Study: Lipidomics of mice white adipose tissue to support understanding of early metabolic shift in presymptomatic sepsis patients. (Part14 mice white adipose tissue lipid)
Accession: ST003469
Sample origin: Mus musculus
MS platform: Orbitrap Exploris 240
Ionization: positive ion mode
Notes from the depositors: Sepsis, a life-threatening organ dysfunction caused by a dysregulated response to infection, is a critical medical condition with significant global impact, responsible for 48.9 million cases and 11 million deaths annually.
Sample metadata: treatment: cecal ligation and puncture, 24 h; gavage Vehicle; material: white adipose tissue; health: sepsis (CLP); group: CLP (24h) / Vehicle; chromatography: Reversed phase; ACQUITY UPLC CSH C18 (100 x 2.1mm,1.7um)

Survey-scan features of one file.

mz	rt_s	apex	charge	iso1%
796.585	514	7.7e6	1	51
634.541	514	4.9e6	1	41
742.538	515	2.8e7	1	48
768.590	526	7.1e6	1	49
772.585	537	1.8e7	1	47
794.606	538	4.1e6	1	54
674.572	541	7.2e6	1	46
632.525	542	6.0e7	1	42
637.480	543	3.5e7	1	42
660.556	543	2.0e7	1	44
653.454	543	2.5e7	1	41
1251.971	543	3.8e6	1	80
724.527	544	6.1e7	1	46
810.601	544	1.7e7	1	51
731.606	547	4.1e7	1	47
744.590	548	2.2e7	1	47
834.601	549	3.1e7	1	52
750.543	555	9.3e6	1	47
756.551	555	4.5e6	1	45
734.569	556	1.2e8	1	45
632.525	559	4.5e6	1	43
700.528	573	8.4e6	1	44
682.541	574	6.4e6	1	47
757.622	574	3.8e6	1	51
760.585	575	1.9e8	1	47
818.279	576	6.1e7	1	76
782.567	576	7.6e6	1	50
610.184	577	1.2e7	1	59
611.609	585	5.1e6	1	42
538.519	586	2.2e7	1	41
520.509	586	1.5e7	1	38
560.501	586	9.8e6	1	40
848.556	590	7.1e6	1	50
810.600	591	7.2e8	1	52
792.554	591	3.1e7	1	51
790.559	591	6.5e6	1	52
202.078	591	5.7e6	1	11
832.582	593	2.4e7	1	50
786.601	593	9.2e7	1	51
834.219	594	8.9e6	1	73
894.186	595	1.6e7	1	86
836.617	597	9.5e6	1	57
582.509	602	1.7e7	1	37
587.465	602	1.3e7	1	39
603.439	602	8.1e6	1	39
985.235	614	4.3e6	1	97
1191.388	614	4.0e6	1	32
984.235	615	4.2e6	-	-
786.600	616	1.6e9	1	49
202.078	617	9.0e6	-	-
808.582	619	3.8e7	1	47
824.556	619	1.1e7	1	51
1399.074	620	5.1e6	1	93
812.616	621	3.1e7	1	48
658.540	621	8.6e6	1	46
718.538	621	8.6e6	1	43
1044.203	621	4.6e6	1	104
608.525	623	9.2e7	1	42
613.480	624	3.7e7	1	41
629.454	624	2.2e7	1	43
1203.971	624	7.0e6	1	76
650.572	625	4.1e6	1	47
636.556	626	8.3e6	1	45
774.253	628	1.3e7	-	-
775.254	630	9.3e6	-	-
776.252	630	7.7e6	1	47
834.220	632	3.5e7	1	76
1026.320	633	1.2e7	-	-
1055.352	633	9.9e6	1	82
1054.352	633	9.3e6	-	-
1027.321	634	1.2e7	1	79
1040.332	634	4.8e6	1	91
1001.287	635	1.5e8	1	53
745.622	635	5.9e6	1	38
998.289	636	2.7e8	1	96
202.078	637	8.2e6	1	11
724.535	637	4.7e6	-	-
736.543	638	2.6e8	1	50
768.554	638	9.3e7	1	47
1275.927	638	7.5e6	1	88
750.559	638	7.1e6	1	55
680.480	638	8.7e7	1	46
764.574	638	1.2e7	1	50
663.454	639	1.2e8	1	47
1342.926	639	1.4e7	1	96
706.496	639	6.9e6	-	-
722.528	640	3.3e7	1	49
1398.989	640	2.0e7	1	115
744.553	640	1.0e7	1	46
685.436	641	1.2e7	1	48
701.410	641	8.7e6	1	48
1370.958	641	5.1e6	1	100
708.512	642	8.0e7	1	47
707.497	642	4.2e6	-	-
608.525	659	1.3e7	1	38
690.603	661	8.6e6	1	41
634.540	661	1.1e9	1	42
639.496	661	1.1e8	1	42
655.470	661	5.1e7	1	46
617.514	661	3.9e7	1	47
676.588	661	1.8e7	1	48
720.590	661	1.5e7	1	41
1257.006	661	1.5e7	1	58
337.274	661	1.4e7	1	25
744.554	662	1.1e8	1	47
662.572	662	4.4e7	1	45
599.503	662	1.2e7	1	42
660.556	662	6.7e6	1	53
202.078	663	8.2e6	1	13
812.616	664	4.1e7	1	52
1256.003	664	1.7e7	-	-
746.560	664	1.3e7	-	-
774.601	664	8.7e6	1	44
794.606	665	8.0e6	1	54
752.559	667	7.5e6	1	48
776.559	667	8.9e6	1	54
746.606	676	4.4e6	-	-
800.616	683	4.3e6	1	52
834.220	691	8.2e6	1	77
660.556	710	4.9e6	1	47
800.616	711	1.5e7	1	50
702.543	711	6.9e6	1	43
752.559	725	2.1e7	1	48
759.637	729	1.4e7	1	48
762.601	739	7.7e6	1	47
684.203	742	1.1e7	1	66
589.480	757	4.9e6	1	40
584.525	757	3.8e6	1	41
892.298	759	3.8e7	1	83
811.669	760	1.4e7	1	53
788.616	762	8.6e7	1	49
785.653	764	4.7e6	1	51
984.237	787	1.0e7	1	95
676.551	787	6.8e6	1	43
686.572	787	3.9e6	1	56
639.575	789	1.1e7	1	19
785.653	789	4.4e6	1	45
610.540	789	7.1e8	1	41
615.496	789	1.2e8	1	42
631.470	789	3.6e7	1	38
575.503	789	3.2e7	1	39
1208.002	789	3.1e7	1	90
313.274	789	2.4e7	1	21
593.514	789	1.6e7	1	39
652.588	789	1.2e7	1	39
774.253	790	1.1e7	1	78
667.176	790	4.3e6	1	54
1114.351	792	1.2e7	1	85
1072.308	793	6.4e8	1	103
1128.370	793	4.0e7	1	112
1100.338	793	2.1e7	1	107
1234.018	793	9.0e6	1	78
1040.300	793	6.5e6	1	96
202.078	794	1.9e7	1	13
814.632	794	1.8e7	1	48
984.236	794	1.6e7	1	93
203.086	794	4.4e6	-	-
969.208	794	3.8e6	1	61
746.569	795	4.5e7	1	43
662.572	795	1.6e7	1	46
1044.203	795	4.2e6	1	99
636.556	795	1.8e9	1	43
641.511	795	1.7e8	1	44
619.530	795	5.5e7	1	39
1260.034	795	4.0e7	1	83
664.587	795	3.2e7	1	45
848.272	795	3.2e7	1	79
339.289	795	2.5e7	1	21
337.274	795	2.2e7	1	25
637.489	795	5.3e6	-	-
601.519	796	5.7e7	1	44
657.485	796	4.2e7	1	45
678.604	796	1.8e7	1	49
692.618	796	5.6e6	1	49
702.568	797	4.0e6	1	43
799.669	798	7.6e6	1	49
773.653	799	1.1e7	1	55
536.613	800	4.9e6	1	41
662.572	802	1.4e7	1	45
1100.267	804	4.5e6	1	107
1044.204	804	5.7e6	1	98
1136.253	804	4.1e6	-	-
802.632	805	6.7e6	1	48
829.680	805	4.5e6	1	53
799.669	806	1.2e7	1	54
667.527	806	9.2e6	1	41
780.590	806	5.5e6	1	51
683.501	806	4.0e6	1	46
984.237	810	1.9e7	1	95
1040.299	810	7.6e6	1	96
786.307	810	4.4e6	1	74
1012.268	810	4.3e6	1	88
924.270	814	1.5e7	1	89
624.556	814	7.8e6	1	39
629.512	814	6.7e6	1	40
1022.380	815	5.9e6	1	91
994.348	815	3.8e6	1	96
966.317	816	1.3e8	1	91
730.575	816	1.1e7	1	44
982.258	816	9.3e6	1	91
655.527	816	5.4e6	1	47
650.572	816	8.2e6	1	48
1146.326	818	4.7e8	1	110
1202.389	818	3.9e7	1	110
202.078	818	1.3e7	1	13
1174.356	818	9.1e6	1	99
1188.369	818	7.6e6	1	92
780.590	818	7.3e6	1	47
1147.158	818	3.7e6	1	91
813.684	818	3.5e8	1	52
835.666	818	3.1e7	1	56
851.640	818	6.2e6	1	51
652.551	819	5.9e6	1	46
787.669	819	2.5e8	1	50
790.632	819	6.2e6	1	47
924.270	819	5.8e6	1	81
825.624	819	4.6e6	1	41
809.651	820	2.7e7	1	55
758.222	820	1.9e7	1	75
1378.158	820	4.6e6	1	87
607.470	821	9.6e6	1	41
816.648	821	8.0e6	1	54
1134.253	821	4.9e6	1	110
591.496	821	2.9e7	1	38
678.567	821	1.9e7	1	46
586.541	821	1.8e7	1	39
1160.002	821	1.6e7	1	76
551.503	821	9.5e6	1	35
683.523	821	5.3e6	1	39
734.629	821	3.8e6	1	45
1186.018	823	8.9e6	1	78
1212.034	824	3.5e7	1	83
633.486	824	2.3e7	1	43
654.603	824	8.0e6	1	45
800.661	824	3.8e6	1	56
612.556	825	2.1e8	1	43
617.511	825	6.4e7	1	41
577.519	825	2.1e7	1	41
595.530	825	1.2e7	1	40
313.274	825	9.4e6	1	22
680.481	825	4.2e6	1	46
704.583	825	5.6e7	1	50
662.572	825	4.2e7	1	44
922.291	825	2.5e7	1	86
760.645	825	1.2e7	1	54
667.527	825	1.1e7	1	45
732.614	825	5.5e6	1	52
1238.050	826	1.2e7	1	89
709.539	826	5.9e6	1	48
746.630	826	4.5e6	1	59
924.270	827	2.2e7	1	87
688.612	827	4.3e6	1	41
693.565	827	4.2e6	1	39
638.572	828	4.0e8	1	44
643.527	828	7.5e7	1	43
1264.065	828	2.9e7	1	88
659.501	828	2.8e7	1	44
339.289	828	2.1e7	1	24
603.534	828	2.0e7	1	39
621.545	828	1.2e7	1	46
680.619	828	1.2e7	1	49
663.454	828	6.3e6	1	47
694.635	828	4.0e6	1	53
666.603	829	1.6e7	1	44
1176.210	831	7.0e6	1	108
594.582	831	5.4e6	1	41
1232.272	831	5.1e6	1	106
1236.177	832	8.1e6	1	110
1292.239	832	6.5e6	1	121
1075.288	832	3.8e6	1	86
815.700	832	1.6e7	1	56
789.684	833	8.1e6	1	45
1290.079	833	6.6e6	1	84
664.588	834	9.3e7	1	47
669.543	834	2.9e7	1	46
685.517	834	1.1e7	1	45
1027.193	834	9.9e6	1	92
1026.193	834	9.1e6	-	-
692.618	834	6.6e6	1	51
706.635	834	6.5e6	1	47
646.613	835	1.7e7	1	46
719.702	835	4.8e6	1	49
628.603	835	4.2e6	1	50
668.595	836	6.7e6	1	43
737.546	836	9.9e6	-	-
1074.288	836	4.6e6	1	107
620.598	836	3.7e6	1	55
1220.346	837	3.2e8	1	119
1277.409	837	4.1e7	1	101
1276.408	837	3.2e7	-	-
202.078	837	8.3e6	1	11
1248.375	837	8.1e6	1	109
1262.383	837	7.3e6	1	112
801.684	838	9.2e7	1	52
736.543	838	1.7e7	-	-
823.666	838	1.1e7	1	50
1040.336	839	9.9e7	1	98
1096.399	839	5.6e6	1	101
1056.276	840	4.5e6	1	106
860.326	841	4.3e6	1	83
1176.210	842	1.6e7	1	116
1232.273	842	5.9e6	1	114
1074.288	844	4.0e6	1	104
1116.243	848	1.3e7	1	111
996.310	849	1.0e7	1	93
1176.210	850	1.0e7	1	113
1232.273	850	4.5e6	1	121
680.583	851	2.4e7	1	46
685.538	851	9.1e6	1	47
736.644	851	8.2e6	1	51
832.240	851	7.6e6	1	75
701.512	851	5.9e6	1	45
722.630	851	4.9e6	1	53
708.610	851	4.2e6	1	49
966.226	852	4.9e6	1	87
1294.364	853	2.1e8	1	126
706.598	853	2.5e7	1	50
1350.427	853	2.5e7	1	127
711.553	853	8.6e6	1	53
762.661	853	6.6e6	1	57
727.527	853	6.3e6	1	53
1336.400	853	5.9e6	1	110
1322.396	853	5.6e6	1	122
202.078	853	5.3e6	1	14
748.645	853	4.7e6	1	46
815.700	855	1.1e8	1	54
837.682	855	1.5e7	1	52
619.527	857	3.3e7	1	39
614.572	857	3.1e7	1	41
1216.065	857	1.9e7	1	84
579.535	857	1.4e7	1	43
635.501	857	1.1e7	1	40
647.459	857	9.4e6	1	45
1056.275	858	3.9e6	1	99
1171.418	859	8.3e6	1	93
1170.417	859	7.0e6	-	-
1242.081	859	4.1e6	1	94
1114.355	859	6.2e7	1	111
640.588	859	1.5e7	1	43
645.543	859	1.1e7	1	43
661.517	859	4.0e6	1	42
666.603	860	1.7e7	1	46
671.559	860	9.7e6	1	44
648.629	864	2.5e7	1	47
670.611	864	1.4e7	1	45
721.718	864	9.7e6	1	52
630.619	864	6.7e6	1	46
622.614	866	7.2e6	1	40
692.619	866	4.0e6	1	49
934.345	866	3.9e6	1	78
817.716	867	9.2e6	1	50
666.604	867	5.7e6	1	47
671.559	867	4.0e6	1	44
1368.384	868	1.3e8	1	132
1425.446	868	2.3e7	1	110
1424.445	868	1.6e7	-	-
1397.413	868	7.5e6	1	106
1070.328	868	6.3e6	1	101
1396.411	868	5.3e6	-	-
1188.373	876	4.3e7	1	111
682.598	876	6.8e6	1	41
1245.437	876	5.4e6	1	104
1244.436	876	4.2e6	-	-
708.614	878	6.4e6	1	45
1442.402	881	6.7e7	1	137
1498.464	881	4.4e6	1	113
636.629	881	3.9e6	1	43
636.557	882	6.5e6	1	41
634.541	882	4.2e6	-	-
647.559	888	1.4e7	1	44
642.603	888	1.4e7	1	44
1272.128	888	6.1e6	1	85
663.533	888	4.6e6	1	47
1262.393	892	2.6e7	1	122
650.645	896	4.7e6	1	49
772.685	898	2.0e7	1	51
699.596	898	1.7e7	1	46
721.578	898	9.6e6	1	48
1336.411	905	1.7e7	1	129
812.655	906	1.1e7	1	59
817.610	906	4.6e6	1	59
1467.006	914	1.5e7	1	90
1410.430	918	1.0e7	1	135
1469.022	928	3.9e6	1	92
816.708	929	8.1e6	1	55
1484.449	929	4.6e6	1	147
842.723	933	8.3e6	1	56
847.679	933	4.1e6	1	57
889.668	935	5.9e6	1	60
868.739	936	2.2e7	1	61
873.694	936	8.6e6	1	60
910.786	936	4.3e6	1	65
924.801	937	8.0e6	1	56
922.786	938	6.2e6	1	66
894.754	939	5.1e7	1	63
950.817	939	1.7e7	1	67
899.710	939	1.6e7	1	63
915.684	939	1.0e7	1	60
936.802	939	9.6e6	1	62
792.708	947	5.0e6	1	52
